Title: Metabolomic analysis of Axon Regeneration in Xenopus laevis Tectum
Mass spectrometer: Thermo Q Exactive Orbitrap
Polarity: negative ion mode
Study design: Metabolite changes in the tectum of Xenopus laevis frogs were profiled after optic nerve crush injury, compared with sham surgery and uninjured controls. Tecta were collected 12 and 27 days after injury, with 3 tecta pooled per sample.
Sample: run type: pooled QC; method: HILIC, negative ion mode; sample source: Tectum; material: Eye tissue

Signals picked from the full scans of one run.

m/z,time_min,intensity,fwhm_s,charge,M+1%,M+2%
196.9466,13.06,4.7e3,12,-,-,-
279.8669,13.06,3.7e3,26,-,-,-
138.8592,13.06,3.5e3,14,-,-,-
217.8599,13.06,3.2e3,15,-,-,-
171.8703,13.06,3.1e3,14,-,-,-
96.9864,13.06,3.0e3,16,-,-,-
152.8829,13.06,2.9e3,15,-,-,-
203.8441,13.06,2.8e3,21,-,-,-
116.9714,13.06,2.6e3,15,-,-,-
89.0232,13.06,2.5e3,19,-,-,-
260.8163,13.06,2.4e3,14,-,-,-
156.8948,13.06,2.1e3,15,-,-,-
195.8168,13.06,2.1e3,22,-,-,-
88.0028,13.06,2.1e3,36,-,-,-
155.8649,13.06,2.1e3,19,-,-,-
181.8385,13.06,2.0e3,14,-,-,-
435.6921,13.06,1.9e3,21,-,-,-
332.9223,13.06,1.9e3,32,-,-,-
178.9424,13.06,1.8e3,15,-,-,-
193.9180,13.06,1.8e3,21,-,-,-
384.9359,13.06,1.8e3,19,-,-,-
238.0931,13.06,1.7e3,22,-,-,-
220.8559,13.06,1.7e3,17,-,-,-
96.9209,13.06,1.6e3,17,-,-,-
75.0075,13.06,1.6e3,17,-,-,-
144.0344,13.06,1.6e3,19,-,-,-
210.0711,13.06,1.5e3,19,-,-,-
398.9515,13.06,1.5e3,28,-,-,-
168.8314,13.06,1.5e3,15,-,-,-
233.9182,13.06,1.4e3,15,-,-,-
276.9921,13.06,1.4e3,15,-,-,-
222.8556,13.06,1.4e3,14,-,-,-
222.8528,13.06,1.2e3,19,-,-,-
197.8813,13.06,1.2e3,15,-,-,-
339.2002,13.06,1.2e3,26,-,-,-
278.9504,13.06,1.2e3,15,-,-,-
187.1065,13.06,1.2e3,14,-,-,-
263.1153,13.06,1.2e3,28,-,-,-
306.9195,13.06,1.2e3,19,-,-,-
140.9852,13.06,1.2e3,23,-,-,-
135.9200,13.06,1.1e3,12,-,-,-
152.9378,13.06,1.1e3,14,-,-,-
208.8371,13.06,1.0e3,42,-,-,-
220.8585,13.06,1.0e3,24,-,-,-
144.8688,13.06,9.9e2,14,-,-,-
267.9532,13.06,9.7e2,21,-,-,-
158.9383,13.06,9.5e2,26,-,-,-
143.9906,13.06,9.2e2,21,-,-,-
141.0160,13.06,8.9e2,28,-,-,-
170.8327,13.06,8.3e2,21,-,-,-
414.9255,13.06,8.3e2,26,-,-,-
146.0314,13.06,7.5e2,15,-,-,-
87.7271,13.06,7.3e2,61,-,-,-
158.8830,13.06,7.3e2,29,-,-,-
231.9212,13.06,7.1e2,24,-,-,-
320.9352,13.06,6.8e2,9,-,-,-
328.0553,13.06,6.3e2,27,-,-,-
211.9731,13.09,1.6e3,15,-,-,-
258.9165,13.09,7.2e2,9,-,-,-
992.7068,13.09,4.8e2,20,-,-,-
164.8359,13.14,1.3e4,8,-,-,-
188.8970,13.14,9.9e3,20,-,-,-
134.8937,13.14,7.0e3,8,-,-,-
135.9701,13.14,5.1e3,9,-,-,-
190.8941,13.14,4.8e3,32,-,-,-
166.9149,13.14,3.5e3,14,-,-,-
117.9999,13.14,2.9e3,21,-,-,-
197.0380,13.14,1.9e3,25,-,-,-
209.0614,13.14,1.9e3,37,-,-,-
231.9316,13.17,2.5e3,15,-,-,-
209.8267,13.17,1.0e3,29,-,-,-
240.9287,13.17,7.1e2,15,-,-,-
135.0191,13.17,6.6e2,22,-,-,-
87.7301,13.17,6.3e2,15,-,-,-
164.8359,13.26,1.1e4,6,-,-,-
94.9239,13.26,7.0e3,11,-,-,-
80.9731,13.26,2.0e3,11,-,-,-
416.6088,13.26,1.7e3,9,-,-,-
434.5799,13.26,1.7e3,14,-,-,-
789.5111,13.26,7.9e2,40,-,-,-
333.8001,13.26,6.1e2,20,-,-,-
135.0290,13.26,4.8e2,12,-,-,-
257.0468,13.26,4.7e2,12,-,-,-
128.9586,13.29,1.2e4,11,-,-,-
164.8386,13.29,4.7e3,6,-,-,-
413.6504,13.29,4.1e3,11,-,-,-
469.7130,13.29,3.1e3,8,-,-,-
173.0844,13.29,2.2e3,8,-,-,-
108.9009,13.29,1.9e3,10,-,-,-
409.6565,13.29,1.3e3,8,-,-,-
197.7332,13.29,6.4e2,11,-,-,-
134.8639,13.32,1.8e4,7,-,-,-
134.8651,13.32,1.1e4,7,-,-,-
162.8417,13.32,5.7e3,10,-,-,-
140.9119,13.32,5.3e3,8,-,-,-
197.8028,13.32,4.3e3,17,-,-,-
415.6474,13.32,2.5e3,19,-,-,-
144.9060,13.32,1.0e3,40,-,-,-
245.9474,13.32,7.7e2,26,-,-,-
134.8937,13.35,3.9e3,19,-,-,-
196.9466,13.35,2.6e3,21,-,-,-
144.9226,13.35,2.5e3,8,-,-,-
117.9999,13.35,2.3e3,10,-,-,-
160.8384,13.35,1.3e3,8,-,-,-
432.5826,13.35,8.8e2,19,-,-,-
87.7257,13.35,6.2e2,47,-,-,-
92.9268,13.37,1.1e4,10,-,-,-
107.9927,13.37,8.0e3,10,-,-,-
94.9894,13.37,5.8e3,11,-,-,-
91.0258,13.37,1.2e3,10,-,-,-
499.7235,13.37,6.8e2,21,-,-,-
164.8354,13.45,1.2e4,12,-,-,-
128.9586,13.45,1.0e4,8,-,-,-
421.2272,13.45,8.4e3,9,-,-,-
254.9058,13.45,5.3e2,9,-,-,-
416.6088,13.51,8.7e2,15,-,-,-
789.5333,13.51,8.5e2,23,-,-,-
92.9268,13.53,7.2e3,7,-,-,-
102.9557,13.53,6.3e3,5,-,-,-
94.9239,13.53,4.8e3,7,-,-,-
91.0012,13.53,3.6e3,7,-,-,-
164.8387,13.53,3.6e3,12,-,-,-
413.6503,13.53,3.3e3,8,-,-,-
166.8342,13.53,1.8e3,10,-,-,-
789.5174,13.53,1.2e3,10,-,-,-
87.7247,13.53,1.1e3,20,-,-,-
417.6444,13.53,8.0e2,12,-,-,-
420.6029,13.53,6.6e2,10,-,-,-
215.8683,13.53,6.6e2,12,-,-,-
333.8001,13.53,5.2e2,10,-,-,-
92.0058,13.56,1.3e4,7,-,-,-
107.9927,13.56,6.3e3,5,-,-,-
93.0067,13.56,5.0e3,7,-,-,-
94.9893,13.56,4.9e3,7,-,-,-
68.9944,13.56,1.5e3,23,-,-,-
81.9770,13.56,1.5e3,12,-,-,-
497.7268,13.56,6.0e2,27,-,-,-
96.9209,13.56,4.8e2,10,-,-,-
294.9824,13.56,4.6e2,8,-,-,-
126.9793,13.56,4.2e2,12,-,-,-
128.9586,13.65,1.0e4,8,-,-,-
164.8360,13.65,3.3e3,6,-,-,-
263.1152,13.65,9.0e2,18,-,-,-
186.9176,13.65,6.9e2,18,-,-,-
145.9227,13.65,5.9e2,10,-,-,-
105.0174,13.67,1.6e3,8,-,-,-
89.0232,13.67,1.5e3,13,-,-,-
209.0412,13.67,5.8e2,15,-,-,-
198.8080,13.73,9.7e3,9,-,-,-
197.8026,13.73,2.5e3,9,-,-,-
130.9567,13.73,4.8e2,15,-,-,-
242.9436,13.73,3.8e2,18,-,-,-
136.8907,13.75,2.6e3,17,-,-,-
87.7196,13.78,8.2e2,26,-,-,-
87.7211,13.80,9.0e2,24,-,-,-
190.8941,13.85,5.8e3,17,-,-,-
92.9268,13.88,1.2e4,7,-,-,-
188.8970,13.88,1.1e4,15,-,-,-
102.9557,13.88,1.1e4,7,-,-,-
94.9239,13.88,8.0e3,7,-,-,-
93.0067,13.88,5.6e3,7,-,-,-
107.9927,13.88,5.5e3,13,-,-,-
94.9893,13.88,4.1e3,7,-,-,-
72.9418,13.88,2.1e3,12,-,-,-
88.0028,13.88,1.9e3,12,-,-,-
91.0114,13.88,1.3e3,13,-,-,-
157.8706,13.88,1.1e3,25,-,-,-
171.8306,13.88,8.3e2,53,-,-,-
126.9793,13.88,6.7e2,13,-,-,-
134.8639,13.91,1.9e4,8,-,-,-
134.8937,13.91,1.5e4,7,-,-,-
197.8021,13.91,2.7e3,20,-,-,-
144.9060,13.91,1.2e3,29,-,-,-
87.7274,13.94,7.1e2,25,-,-,-
180.9725,14.00,1.8e4,20,-,-,-
161.8415,14.00,1.7e4,10,-,-,-
159.8444,14.00,1.7e4,10,-,-,-
119.0339,14.00,1.4e4,8,-,-,-
381.1605,14.00,1.3e4,15,-,-,-
127.0003,14.00,1.3e4,10,-,-,-
129.9748,14.00,1.3e4,6,-,-,-
140.9118,14.00,1.2e4,8,-,-,-
162.8417,14.00,9.6e3,10,-,-,-
164.8385,14.00,9.3e3,6,-,-,-
164.8353,14.00,8.9e3,6,-,-,-
223.8493,14.00,8.6e3,8,-,-,-
182.0220,14.00,7.9e3,10,-,-,-
135.9701,14.00,7.7e3,17,-,-,-
136.8908,14.00,7.1e3,15,-,-,-
173.0844,14.00,5.2e3,8,-,-,-
439.6847,14.00,4.7e3,10,-,-,-
108.9008,14.00,3.9e3,10,-,-,-
166.8344,14.00,3.9e3,10,-,-,-
197.0380,14.00,3.8e3,10,-,-,-
153.8678,14.00,3.6e3,8,-,-,-
264.9347,14.00,3.4e3,15,-,-,-
137.0082,14.00,3.1e3,6,-,-,-
156.0559,14.00,2.9e3,12,-,-,-
174.0941,14.00,2.9e3,15,-,-,-
125.8981,14.00,2.9e3,10,-,-,-
